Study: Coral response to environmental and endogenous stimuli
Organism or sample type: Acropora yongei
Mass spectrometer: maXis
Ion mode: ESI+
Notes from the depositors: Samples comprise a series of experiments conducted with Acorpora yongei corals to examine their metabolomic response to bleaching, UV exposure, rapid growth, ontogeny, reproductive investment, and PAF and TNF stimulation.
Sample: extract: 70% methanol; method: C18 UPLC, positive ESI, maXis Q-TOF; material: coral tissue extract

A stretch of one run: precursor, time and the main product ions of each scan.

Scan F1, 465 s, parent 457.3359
115.046 | 93%
123.078 | 77%
202.922 | 73%
209.055 | 65%
214.913 | 75%
219.174 | 55%
235.104 | 100%
246.940 | 59%
285.874 | 56%
312.153 | 80%
317.102 | 65%
331.208 | 56%
349.178 | 63%
379.133 | 64%
401.251 | 79%
419.334 | 63%
428.105 | 65%
446.747 | 68%

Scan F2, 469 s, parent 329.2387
91.053 | 38%
107.087 | 29%
119.087 | 54%
121.101 | 48%
131.083 | 69%
132.090 | 33%
133.100 | 100%
134.104 | 36%
135.121 | 44%
143.085 | 48%
145.102 | 37%
147.119 | 84%
157.102 | 36%
159.114 | 37%
161.133 | 33%
187.150 | 29%
209.132 | 29%
329.240 | 49%

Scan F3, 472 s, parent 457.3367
153.052 | 71%
158.963 | 72%
165.040 | 65%
173.082 | 77%
191.066 | 83%
233.091 | 100%
251.123 | 68%
281.053 | 88%
338.946 | 62%
343.191 | 66%
352.885 | 95%
358.771 | 62%
377.221 | 66%
385.272 | 79%
415.281 | 74%
417.226 | 94%
433.181 | 57%
455.327 | 69%

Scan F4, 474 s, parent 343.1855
105.006 | 70%
116.060 | 48%
119.071 | 48%
131.084 | 100%
137.134 | 52%
143.081 | 48%
144.011 | 55%
145.107 | 52%
165.023 | 48%
166.062 | 55%
189.056 | 48%
191.036 | 58%
202.036 | 48%
203.039 | 70%
237.089 | 47%
250.083 | 48%
251.086 | 49%
290.181 | 47%

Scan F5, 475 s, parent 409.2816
121.106 | 21%
127.111 | 33%
142.019 | 22%
154.079 | 22%
161.126 | 25%
169.049 | 28%
182.177 | 22%
217.061 | 22%
276.109 | 25%
280.160 | 24%
281.172 | 100%
282.180 | 33%
295.151 | 74%
315.273 | 53%
343.190 | 22%
349.219 | 34%
407.186 | 27%
407.271 | 51%

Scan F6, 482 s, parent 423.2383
123.036 | 55%
158.971 | 50%
173.129 | 41%
191.105 | 49%
203.044 | 45%
236.106 | 56%
241.927 | 71%
260.934 | 52%
275.172 | 41%
295.121 | 39%
323.109 | 54%
355.135 | 52%
355.222 | 47%
365.142 | 41%
365.265 | 47%
376.954 | 41%
393.241 | 100%
421.308 | 50%

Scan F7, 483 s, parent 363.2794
91.053 | 6%
105.070 | 4%
109.065 | 8%
123.080 | 11%
123.117 | 4%
133.102 | 6%
137.136 | 4%
149.131 | 5%
159.111 | 4%
179.143 | 100%
180.147 | 14%
193.159 | 4%
229.200 | 5%
247.168 | 4%
275.151 | 4%
275.201 | 4%
307.223 | 4%
331.264 | 7%

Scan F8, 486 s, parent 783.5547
226.950 | 11%
233.074 | 10%
288.920 | 13%
303.158 | 13%
322.899 | 11%
349.213 | 16%
375.218 | 12%
385.267 | 13%
399.210 | 11%
403.285 | 100%
404.283 | 33%
405.287 | 11%
407.279 | 12%
417.142 | 11%
424.900 | 13%
442.924 | 10%
556.844 | 14%
646.380 | 11%

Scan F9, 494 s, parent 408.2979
94.025 | 11%
122.058 | 11%
123.065 | 10%
135.004 | 11%
136.075 | 30%
137.080 | 22%
150.092 | 30%
164.104 | 34%
178.121 | 49%
179.127 | 15%
192.139 | 13%
206.154 | 40%
221.173 | 21%
247.175 | 11%
248.158 | 13%
250.178 | 100%
251.179 | 19%
266.173 | 37%

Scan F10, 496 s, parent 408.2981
108.039 | 19%
133.067 | 11%
136.074 | 18%
150.087 | 17%
151.097 | 14%
164.106 | 20%
169.029 | 14%
178.120 | 19%
180.127 | 12%
192.138 | 25%
206.119 | 11%
206.147 | 19%
221.171 | 12%
248.161 | 13%
250.177 | 100%
251.177 | 16%
266.170 | 29%
348.182 | 11%

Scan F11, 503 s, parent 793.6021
136.077 | 13%
159.966 | 14%
184.073 | 34%
221.175 | 100%
223.145 | 13%
223.171 | 14%
226.951 | 19%
250.179 | 99%
265.963 | 14%
266.171 | 34%
334.307 | 22%
362.304 | 33%
406.266 | 15%
406.370 | 16%
407.282 | 15%
408.302 | 15%
654.173 | 16%
790.607 | 17%

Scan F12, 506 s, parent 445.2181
111.041 | 18%
149.100 | 17%
158.962 | 16%
171.046 | 20%
174.136 | 11%
223.095 | 18%
261.146 | 17%
285.098 | 12%
305.161 | 10%
309.060 | 10%
315.913 | 12%
349.101 | 11%
361.275 | 18%
373.293 | 12%
377.243 | 100%
377.353 | 10%
378.248 | 22%
443.302 | 14%

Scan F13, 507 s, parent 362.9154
90.979 | 67%
123.120 | 57%
135.051 | 72%
158.962 | 100%
161.015 | 49%
235.132 | 47%
263.199 | 57%
265.247 | 57%
287.138 | 46%
304.129 | 61%
305.119 | 34%
305.182 | 51%
306.853 | 58%
307.201 | 53%
321.216 | 62%
346.217 | 55%
361.196 | 60%
361.275 | 41%

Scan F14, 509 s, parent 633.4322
111.120 | 23%
117.071 | 25%
161.091 | 22%
183.077 | 17%
197.141 | 20%
226.952 | 100%
262.918 | 24%
267.210 | 19%
295.185 | 20%
310.278 | 25%
331.229 | 36%
349.238 | 19%
360.276 | 19%
361.285 | 20%
385.866 | 18%
523.370 | 20%
559.388 | 19%
573.401 | 19%

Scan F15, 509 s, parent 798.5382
97.067 | 17%
124.997 | 16%
155.068 | 18%
184.072 | 100%
185.085 | 19%
199.169 | 17%
226.950 | 15%
264.912 | 13%
279.214 | 17%
299.168 | 13%
331.222 | 13%
380.936 | 17%
392.292 | 16%
399.149 | 21%
402.268 | 14%
508.870 | 24%
591.793 | 14%
796.685 | 14%

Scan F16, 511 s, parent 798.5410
184.074 | 100%
185.078 | 31%
283.068 | 12%
341.229 | 12%
381.292 | 14%
430.910 | 12%
431.344 | 12%
437.197 | 15%
441.270 | 15%
443.266 | 11%
445.251 | 12%
486.847 | 12%
509.225 | 14%
616.792 | 12%
779.540 | 14%
782.571 | 13%
795.557 | 11%
796.528 | 19%

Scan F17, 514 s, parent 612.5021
97.098 | 20%
123.040 | 20%
157.119 | 23%
174.948 | 26%
195.169 | 19%
200.952 | 26%
213.192 | 26%
219.096 | 25%
225.108 | 22%
226.946 | 21%
252.104 | 20%
255.162 | 20%
257.244 | 26%
297.204 | 100%
298.906 | 24%
409.150 | 27%
475.057 | 22%
609.236 | 22%

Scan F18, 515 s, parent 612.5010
111.084 | 34%
123.117 | 23%
139.112 | 35%
159.134 | 27%
195.170 | 49%
227.128 | 24%
231.062 | 26%
239.235 | 26%
270.974 | 27%
292.262 | 31%
297.205 | 100%
298.214 | 55%
355.847 | 26%
357.279 | 35%
382.289 | 31%
608.431 | 24%
609.330 | 24%
610.510 | 26%

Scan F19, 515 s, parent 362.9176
97.102 | 40%
109.101 | 52%
122.980 | 31%
135.002 | 33%
149.029 | 65%
149.060 | 44%
150.024 | 45%
158.965 | 85%
203.092 | 37%
203.134 | 45%
221.158 | 44%
226.955 | 100%
293.161 | 50%
303.199 | 42%
311.179 | 37%
332.273 | 60%
361.153 | 39%
361.256 | 31%

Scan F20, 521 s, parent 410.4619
111.045 | 73%
130.047 | 78%
138.983 | 90%
140.956 | 69%
150.134 | 83%
155.009 | 68%
157.089 | 100%
158.191 | 97%
186.226 | 81%
210.932 | 75%
214.252 | 68%
216.144 | 92%
270.310 | 83%
271.326 | 86%
291.127 | 95%
314.849 | 76%
324.377 | 81%
340.123 | 95%

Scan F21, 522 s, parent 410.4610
135.018 | 24%
183.037 | 25%
186.221 | 56%
198.215 | 22%
213.236 | 32%
231.935 | 27%
242.284 | 100%
265.142 | 34%
290.302 | 30%
295.158 | 32%
311.250 | 25%
362.865 | 24%
366.403 | 25%
392.209 | 21%
398.922 | 20%
399.224 | 11%
408.857 | 13%

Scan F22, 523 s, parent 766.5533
158.963 | 8%
175.955 | 6%
180.071 | 7%
184.073 | 100%
185.077 | 14%
226.951 | 11%
243.937 | 6%
356.915 | 6%
362.923 | 9%
371.176 | 7%
383.134 | 6%
389.298 | 5%
405.127 | 5%
429.250 | 5%
518.840 | 5%
528.856 | 6%
582.803 | 5%
586.831 | 5%

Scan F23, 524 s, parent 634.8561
109.099 | 17%
158.963 | 15%
177.119 | 16%
226.950 | 100%
235.097 | 18%
249.177 | 16%
263.162 | 16%
275.128 | 19%
278.173 | 14%
294.938 | 25%
301.147 | 20%
362.931 | 19%
429.212 | 18%
440.997 | 15%
509.345 | 17%
575.412 | 17%
610.873 | 19%
613.434 | 15%

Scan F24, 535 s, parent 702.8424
140.959 | 13%
158.962 | 50%
174.951 | 17%
215.109 | 12%
226.952 | 100%
227.958 | 15%
233.110 | 15%
234.178 | 15%
294.942 | 14%
341.145 | 13%
362.929 | 27%
365.323 | 12%
375.241 | 18%
416.284 | 16%
416.889 | 14%
641.602 | 14%
659.290 | 14%
682.429 | 14%

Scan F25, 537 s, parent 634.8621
90.977 | 16%
149.136 | 13%
151.143 | 11%
158.962 | 12%
219.105 | 10%
226.950 | 100%
227.951 | 16%
239.123 | 13%
293.130 | 13%
294.170 | 10%
294.239 | 12%
294.937 | 15%
295.188 | 25%
474.884 | 10%
482.360 | 11%
499.174 | 12%
527.392 | 17%
619.463 | 10%

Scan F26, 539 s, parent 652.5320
109.105 | 44%
124.127 | 42%
158.963 | 54%
161.136 | 39%
165.166 | 81%
179.181 | 42%
189.164 | 61%
207.178 | 100%
208.177 | 46%
225.187 | 49%
226.952 | 92%
289.162 | 42%
308.141 | 49%
309.225 | 41%
311.936 | 49%
336.920 | 44%
381.039 | 39%
557.285 | 40%

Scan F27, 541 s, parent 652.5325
125.136 | 35%
165.162 | 40%
205.163 | 35%
207.180 | 100%
225.181 | 35%
228.957 | 57%
243.925 | 34%
267.283 | 36%
269.118 | 35%
294.930 | 35%
309.207 | 99%
329.255 | 38%
334.302 | 36%
364.947 | 45%
385.238 | 40%
432.159 | 39%
598.890 | 40%
650.922 | 38%

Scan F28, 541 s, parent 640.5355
95.085 | 30%
111.085 | 33%
127.149 | 41%
165.153 | 35%
174.139 | 37%
175.154 | 34%
195.174 | 57%
211.089 | 36%
217.158 | 35%
243.947 | 31%
286.175 | 31%
295.181 | 61%
297.210 | 59%
349.270 | 33%
352.232 | 31%
439.221 | 33%
538.749 | 34%
638.539 | 100%

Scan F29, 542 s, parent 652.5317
111.116 | 47%
123.118 | 51%
144.106 | 52%
165.165 | 54%
189.172 | 61%
200.955 | 48%
207.173 | 45%
207.948 | 48%
226.952 | 100%
243.956 | 52%
244.980 | 77%
245.980 | 50%
294.943 | 42%
318.195 | 44%
354.161 | 52%
378.939 | 45%
393.203 | 51%
620.906 | 48%

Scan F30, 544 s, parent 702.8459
135.004 | 16%
135.051 | 17%
158.962 | 26%
200.953 | 15%
226.953 | 100%
228.957 | 20%
289.153 | 13%
292.922 | 15%
294.935 | 14%
362.930 | 28%
366.898 | 20%
461.398 | 13%
573.872 | 15%
636.152 | 19%
645.480 | 18%
646.494 | 23%
683.597 | 15%
702.847 | 14%

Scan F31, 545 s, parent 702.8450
158.967 | 25%
161.976 | 12%
163.039 | 9%
194.112 | 13%
226.952 | 100%
278.907 | 9%
283.138 | 11%
294.936 | 11%
362.925 | 20%
363.940 | 13%
365.241 | 9%
390.264 | 11%
390.885 | 9%
430.907 | 11%
498.912 | 11%
542.109 | 9%
642.502 | 9%
700.312 | 12%

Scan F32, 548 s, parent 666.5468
147.111 | 60%
148.016 | 79%
151.145 | 61%
158.966 | 53%
200.957 | 51%
226.954 | 58%
244.986 | 51%
270.952 | 55%
297.205 | 100%
310.937 | 55%
381.302 | 59%
391.252 | 51%
455.178 | 50%
520.446 | 53%
540.485 | 72%
558.488 | 88%
599.345 | 49%
605.433 | 49%

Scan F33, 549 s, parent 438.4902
163.153 | 48%
214.253 | 100%
219.227 | 42%
224.056 | 34%
226.949 | 41%
242.282 | 50%
243.282 | 79%
271.318 | 77%
297.121 | 43%
313.153 | 36%
354.187 | 23%
365.159 | 43%
378.289 | 51%
391.166 | 47%
397.311 | 56%
407.663 | 32%
434.487 | 18%
436.921 | 49%

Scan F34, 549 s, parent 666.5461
144.100 | 69%
158.963 | 73%
177.169 | 91%
201.954 | 92%
268.935 | 96%
294.940 | 73%
297.131 | 84%
297.195 | 73%
298.211 | 73%
329.100 | 66%
362.922 | 82%
378.935 | 72%
470.847 | 76%
558.460 | 80%
559.501 | 73%
604.451 | 97%
663.504 | 77%
664.743 | 100%

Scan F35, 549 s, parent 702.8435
158.965 | 38%
184.070 | 11%
226.952 | 100%
227.955 | 24%
243.942 | 13%
293.175 | 10%
294.936 | 15%
297.001 | 12%
362.924 | 26%
363.926 | 15%
375.310 | 10%
387.926 | 10%
430.926 | 12%
438.503 | 22%
559.443 | 12%
568.845 | 10%
584.814 | 11%
670.466 | 13%

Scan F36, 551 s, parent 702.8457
90.977 | 13%
158.968 | 15%
184.081 | 16%
200.953 | 15%
226.952 | 100%
335.186 | 12%
342.156 | 15%
348.952 | 13%
361.335 | 18%
362.335 | 13%
362.927 | 20%
364.298 | 12%
365.125 | 12%
414.904 | 16%
427.233 | 12%
430.911 | 22%
449.317 | 14%
635.908 | 13%

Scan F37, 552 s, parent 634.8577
95.083 | 14%
121.099 | 11%
155.088 | 13%
158.962 | 23%
159.114 | 15%
161.099 | 12%
175.147 | 14%
226.954 | 100%
227.964 | 13%
228.180 | 11%
294.961 | 13%
307.233 | 14%
352.919 | 12%
359.258 | 12%
383.206 | 14%
462.846 | 12%
493.218 | 16%
495.457 | 12%

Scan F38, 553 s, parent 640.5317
97.100 | 90%
153.166 | 69%
180.098 | 58%
196.187 | 70%
211.060 | 64%
216.939 | 81%
243.943 | 63%
262.260 | 100%
297.211 | 100%
298.208 | 63%
305.919 | 63%
336.923 | 74%
345.141 | 57%
427.155 | 55%
437.193 | 74%
440.519 | 55%
452.385 | 60%
574.804 | 74%

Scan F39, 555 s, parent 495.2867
158.964 | 100%
164.082 | 48%
165.167 | 36%
193.084 | 40%
220.932 | 30%
226.951 | 44%
230.923 | 29%
261.074 | 44%
289.861 | 25%
333.158 | 43%
357.138 | 43%
379.166 | 35%
429.261 | 26%
437.235 | 25%
447.284 | 41%
477.206 | 30%
492.362 | 34%
493.276 | 41%

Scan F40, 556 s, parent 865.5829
226.950 | 16%
251.205 | 20%
336.948 | 17%
388.847 | 20%
393.298 | 56%
394.303 | 21%
401.115 | 19%
402.883 | 20%
413.267 | 18%
454.872 | 18%
473.359 | 20%
486.934 | 17%
495.297 | 100%
496.306 | 18%
497.308 | 16%
498.912 | 19%
544.875 | 19%
593.813 | 17%

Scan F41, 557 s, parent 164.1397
120.084 | 28%
121.088 | 21%
132.063 | 11%
133.078 | 9%
134.097 | 65%
135.106 | 100%
136.110 | 11%
146.106 | 13%
148.080 | 13%
148.114 | 36%
149.122 | 13%
150.131 | 9%

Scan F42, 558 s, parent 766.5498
135.123 | 7%
182.168 | 7%
184.074 | 100%
185.076 | 13%
226.954 | 17%
251.133 | 6%
287.974 | 7%
291.239 | 8%
294.937 | 10%
362.924 | 19%
381.283 | 6%
393.219 | 7%
393.296 | 50%
394.307 | 10%
444.303 | 6%
464.885 | 6%
482.348 | 8%
535.855 | 7%

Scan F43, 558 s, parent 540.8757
129.990 | 13%
133.987 | 19%
135.000 | 14%
158.978 | 14%
184.070 | 15%
197.077 | 13%
200.952 | 100%
226.950 | 18%
267.117 | 14%
278.187 | 15%
284.258 | 13%
319.154 | 15%
321.173 | 13%
394.883 | 14%
478.252 | 17%
538.392 | 13%
538.590 | 18%
539.344 | 14%

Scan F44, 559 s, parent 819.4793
184.071 | 68%
200.951 | 62%
226.950 | 100%
239.115 | 73%
263.111 | 75%
436.895 | 61%
438.506 | 65%
493.159 | 95%
518.296 | 97%
540.885 | 71%
543.278 | 61%
568.744 | 68%
659.932 | 65%
676.849 | 62%
677.461 | 61%
695.796 | 73%
759.528 | 64%
813.399 | 70%

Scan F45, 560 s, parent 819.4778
158.963 | 35%
174.930 | 36%
184.070 | 44%
216.926 | 33%
226.949 | 62%
332.133 | 34%
365.064 | 34%
394.864 | 36%
410.873 | 32%
430.237 | 36%
438.500 | 36%
481.889 | 32%
517.281 | 100%
520.938 | 39%
544.301 | 31%
687.957 | 45%
719.847 | 34%
771.527 | 36%

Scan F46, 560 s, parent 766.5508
158.962 | 9%
184.075 | 100%
185.077 | 20%
195.958 | 7%
226.953 | 12%
226.991 | 8%
228.963 | 8%
294.957 | 9%
362.932 | 9%
374.190 | 8%
376.314 | 8%
393.304 | 15%
394.311 | 9%
446.921 | 8%
488.896 | 8%
517.279 | 7%
549.178 | 7%
566.887 | 9%

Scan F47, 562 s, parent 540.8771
123.049 | 13%
135.007 | 17%
173.080 | 12%
177.162 | 17%
182.099 | 14%
200.954 | 100%
226.954 | 12%
228.963 | 14%
254.294 | 16%
265.085 | 14%
269.853 | 15%
301.224 | 14%
341.138 | 13%
349.190 | 13%
356.063 | 16%
382.190 | 17%
385.289 | 17%
416.154 | 13%

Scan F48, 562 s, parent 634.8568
158.964 | 49%
173.137 | 9%
200.950 | 13%
217.164 | 11%
226.954 | 100%
244.924 | 10%
267.127 | 11%
294.942 | 19%
295.939 | 12%
324.195 | 9%
356.195 | 10%
362.931 | 14%
364.874 | 12%
429.854 | 19%
474.925 | 9%
529.444 | 11%
631.505 | 10%
632.475 | 10%

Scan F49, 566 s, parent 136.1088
93.045 | 8%
93.058 | 5%
94.061 | 6%
95.070 | 7%
104.049 | 7%
105.062 | 8%
106.063 | 25%
107.071 | 7%
108.087 | 8%
115.061 | 5%
118.067 | 5%
119.072 | 5%
120.081 | 44%
121.089 | 100%
122.091 | 15%
122.889 | 6%
132.143 | 6%
134.098 | 24%

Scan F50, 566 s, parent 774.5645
104.106 | 49%
132.105 | 32%
158.967 | 38%
200.957 | 65%
226.953 | 70%
227.962 | 28%
294.937 | 100%
362.927 | 37%
363.920 | 28%
365.893 | 33%
391.265 | 27%
418.915 | 27%
430.915 | 59%
431.931 | 42%
434.927 | 30%
498.909 | 32%
540.421 | 32%
771.462 | 29%

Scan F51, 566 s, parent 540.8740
105.067 | 19%
158.963 | 35%
173.082 | 16%
175.958 | 16%
181.946 | 16%
200.953 | 100%
238.925 | 14%
241.012 | 14%
255.062 | 13%
268.942 | 14%
323.106 | 18%
379.916 | 21%
401.260 | 22%
421.861 | 17%
455.141 | 14%
497.279 | 14%
523.598 | 13%
539.279 | 15%

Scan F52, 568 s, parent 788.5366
122.038 | 19%
184.074 | 100%
185.075 | 17%
200.955 | 20%
226.950 | 40%
243.945 | 17%
310.924 | 20%
378.915 | 22%
395.321 | 18%
430.914 | 17%
446.897 | 30%
448.903 | 17%
467.876 | 17%
514.884 | 22%
587.425 | 18%
605.500 | 24%
606.495 | 32%
729.481 | 40%

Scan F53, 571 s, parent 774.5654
216.926 | 16%
217.921 | 13%
226.953 | 100%
242.922 | 21%
244.974 | 13%
294.941 | 18%
321.220 | 16%
361.279 | 13%
362.926 | 34%
430.914 | 35%
432.859 | 14%
447.914 | 14%
498.927 | 15%
529.449 | 15%
556.886 | 18%
640.831 | 15%
760.824 | 14%
771.472 | 18%

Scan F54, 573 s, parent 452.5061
123.115 | 22%
140.962 | 94%
149.097 | 79%
158.964 | 100%
162.940 | 58%
167.064 | 69%
200.951 | 44%
225.103 | 53%
226.949 | 58%
238.006 | 79%
238.101 | 56%
250.074 | 61%
312.319 | 44%
338.122 | 78%
355.417 | 24%
403.284 | 51%
449.440 | 44%

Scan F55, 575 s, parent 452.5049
158.963 | 84%
204.108 | 84%
207.142 | 58%
209.077 | 73%
228.266 | 74%
243.294 | 53%
250.920 | 55%
301.143 | 58%
305.215 | 58%
324.867 | 100%
384.151 | 60%
404.290 | 97%
414.254 | 61%
420.267 | 60%
433.204 | 61%
435.228 | 56%
450.219 | 77%
450.345 | 94%

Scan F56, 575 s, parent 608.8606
123.045 | 15%
158.966 | 13%
200.954 | 100%
202.965 | 12%
203.104 | 13%
207.097 | 12%
226.951 | 34%
311.921 | 22%
334.236 | 14%
335.175 | 16%
336.918 | 36%
378.916 | 12%
405.344 | 14%
434.889 | 13%
441.316 | 14%
498.935 | 12%
547.513 | 14%
594.338 | 14%

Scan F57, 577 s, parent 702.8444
135.005 | 14%
140.956 | 10%
148.937 | 11%
150.935 | 9%
158.966 | 11%
200.951 | 10%
216.920 | 13%
226.953 | 100%
227.959 | 23%
242.916 | 11%
279.088 | 10%
294.939 | 20%
362.927 | 31%
430.915 | 9%
561.234 | 10%
570.750 | 11%
643.519 | 12%
647.544 | 10%

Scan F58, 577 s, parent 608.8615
135.004 | 26%
158.966 | 13%
173.056 | 14%
200.954 | 100%
209.150 | 17%
226.948 | 32%
236.128 | 13%
249.162 | 12%
268.958 | 13%
294.936 | 13%
323.220 | 14%
332.902 | 15%
336.930 | 23%
338.862 | 14%
339.166 | 13%
447.901 | 15%
605.423 | 12%
606.429 | 18%

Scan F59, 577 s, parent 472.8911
129.990 | 20%
132.988 | 16%
136.108 | 17%
158.965 | 17%
200.954 | 100%
221.123 | 17%
232.924 | 13%
273.195 | 15%
285.148 | 15%
360.088 | 15%
373.181 | 13%
380.782 | 12%
406.335 | 19%
413.341 | 16%
425.322 | 13%
429.268 | 22%
470.312 | 18%
471.323 | 13%

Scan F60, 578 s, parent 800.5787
200.951 | 52%
226.954 | 100%
243.944 | 46%
294.935 | 58%
338.946 | 39%
362.944 | 39%
404.936 | 40%
430.914 | 86%
431.915 | 41%
441.300 | 74%
459.857 | 37%
499.896 | 38%
503.150 | 37%
515.885 | 40%
612.190 | 40%
783.541 | 37%
797.502 | 43%
798.607 | 38%

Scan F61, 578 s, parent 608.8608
135.000 | 12%
165.086 | 12%
172.109 | 13%
197.972 | 12%
200.954 | 100%
201.961 | 13%
202.960 | 16%
243.945 | 14%
252.883 | 12%
263.170 | 13%
268.938 | 12%
269.088 | 13%
301.801 | 19%
336.929 | 27%
360.881 | 13%
411.207 | 15%
540.823 | 14%
549.331 | 14%

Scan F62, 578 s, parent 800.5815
132.100 | 31%
135.005 | 24%
158.965 | 46%
184.073 | 23%
200.950 | 32%
226.953 | 100%
304.976 | 27%
336.924 | 40%
381.158 | 22%
388.863 | 24%
394.293 | 24%
413.256 | 29%
441.295 | 23%
459.255 | 24%
556.871 | 21%
556.904 | 21%
738.514 | 23%
797.518 | 21%

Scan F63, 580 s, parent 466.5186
123.040 | 78%
129.990 | 78%
158.974 | 72%
181.125 | 76%
183.137 | 75%
186.087 | 100%
192.052 | 51%
193.077 | 56%
226.955 | 75%
237.113 | 75%
264.961 | 54%
277.110 | 64%
289.134 | 57%
317.212 | 63%
419.196 | 51%
427.237 | 61%
450.461 | 56%
464.431 | 56%

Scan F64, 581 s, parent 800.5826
104.112 | 44%
132.099 | 37%
133.982 | 35%
135.113 | 35%
158.962 | 47%
174.932 | 38%
226.952 | 100%
255.939 | 40%
265.959 | 35%
362.917 | 35%
389.851 | 37%
430.919 | 38%
431.904 | 37%
441.301 | 48%
447.899 | 38%
472.888 | 48%
663.382 | 35%
759.854 | 34%

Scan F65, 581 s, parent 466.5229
107.968 | 96%
123.964 | 62%
139.030 | 70%
148.124 | 59%
153.163 | 49%
158.968 | 91%
173.089 | 90%
191.068 | 54%
206.201 | 96%
226.947 | 94%
235.131 | 58%
239.136 | 80%
270.313 | 59%
329.232 | 100%
393.182 | 90%
405.182 | 62%
409.218 | 49%
463.289 | 65%

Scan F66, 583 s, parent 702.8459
90.975 | 9%
158.966 | 7%
161.199 | 8%
200.962 | 7%
226.952 | 100%
250.861 | 7%
294.937 | 18%
295.941 | 7%
345.188 | 7%
361.671 | 7%
362.925 | 36%
363.927 | 7%
429.691 | 10%
430.912 | 14%
433.221 | 7%
601.490 | 9%
656.399 | 8%
699.454 | 8%

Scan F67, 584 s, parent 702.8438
107.965 | 6%
158.966 | 11%
161.020 | 7%
200.957 | 7%
216.922 | 7%
226.953 | 100%
227.950 | 13%
251.123 | 7%
294.943 | 24%
298.904 | 6%
328.913 | 7%
336.927 | 7%
359.213 | 6%
362.930 | 31%
364.931 | 7%
430.905 | 8%
474.885 | 6%
588.352 | 7%

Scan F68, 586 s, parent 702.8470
158.964 | 26%
226.862 | 10%
226.952 | 100%
227.957 | 9%
294.940 | 13%
295.151 | 8%
362.926 | 31%
364.941 | 8%
371.153 | 8%
384.920 | 8%
430.909 | 24%
431.884 | 8%
466.533 | 8%
488.793 | 9%
581.228 | 7%
581.813 | 10%
598.332 | 8%
642.462 | 9%

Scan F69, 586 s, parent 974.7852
158.962 | 21%
226.957 | 100%
242.934 | 21%
294.936 | 20%
362.925 | 15%
378.931 | 16%
386.930 | 15%
430.911 | 57%
498.898 | 34%
499.875 | 17%
519.887 | 15%
559.489 | 22%
566.892 | 59%
567.905 | 17%
702.882 | 17%
703.888 | 17%
767.720 | 15%
837.263 | 19%

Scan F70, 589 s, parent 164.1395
93.073 | 15%
106.063 | 15%
110.057 | 12%
115.125 | 15%
120.083 | 41%
121.083 | 12%
122.094 | 15%
124.073 | 18%
133.085 | 16%
134.097 | 69%
135.104 | 100%
135.125 | 19%
136.108 | 14%
136.130 | 15%
148.112 | 41%
149.120 | 57%
150.126 | 15%
164.143 | 14%

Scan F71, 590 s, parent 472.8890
95.091 | 19%
108.997 | 12%
123.044 | 14%
134.999 | 11%
200.952 | 100%
210.088 | 12%
211.033 | 12%
226.951 | 11%
266.963 | 15%
270.970 | 13%
301.119 | 14%
336.921 | 11%
375.262 | 11%
405.290 | 15%
426.310 | 13%
471.208 | 11%
471.278 | 22%
471.367 | 13%

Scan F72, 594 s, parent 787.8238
129.981 | 18%
135.056 | 22%
146.981 | 18%
180.125 | 19%
226.956 | 100%
227.955 | 24%
243.943 | 25%
270.989 | 19%
294.944 | 18%
310.936 | 25%
311.930 | 22%
362.930 | 16%
446.905 | 22%
549.332 | 20%
617.629 | 17%
727.474 | 17%
729.480 | 25%
785.744 | 19%

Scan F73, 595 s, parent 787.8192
158.966 | 16%
174.959 | 16%
226.952 | 100%
227.952 | 29%
294.940 | 20%
313.939 | 16%
362.928 | 21%
378.917 | 36%
380.925 | 16%
415.204 | 16%
446.910 | 36%
447.898 | 24%
514.902 | 29%
516.780 | 17%
581.508 | 19%
582.871 | 19%
727.457 | 23%
729.548 | 17%

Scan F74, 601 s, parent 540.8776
120.985 | 16%
151.141 | 23%
158.965 | 19%
173.025 | 19%
200.867 | 19%
200.954 | 100%
201.959 | 20%
202.985 | 21%
226.958 | 34%
261.147 | 20%
265.961 | 25%
300.117 | 18%
387.386 | 18%
455.431 | 17%
485.260 | 18%
500.343 | 16%
538.431 | 23%
539.253 | 16%
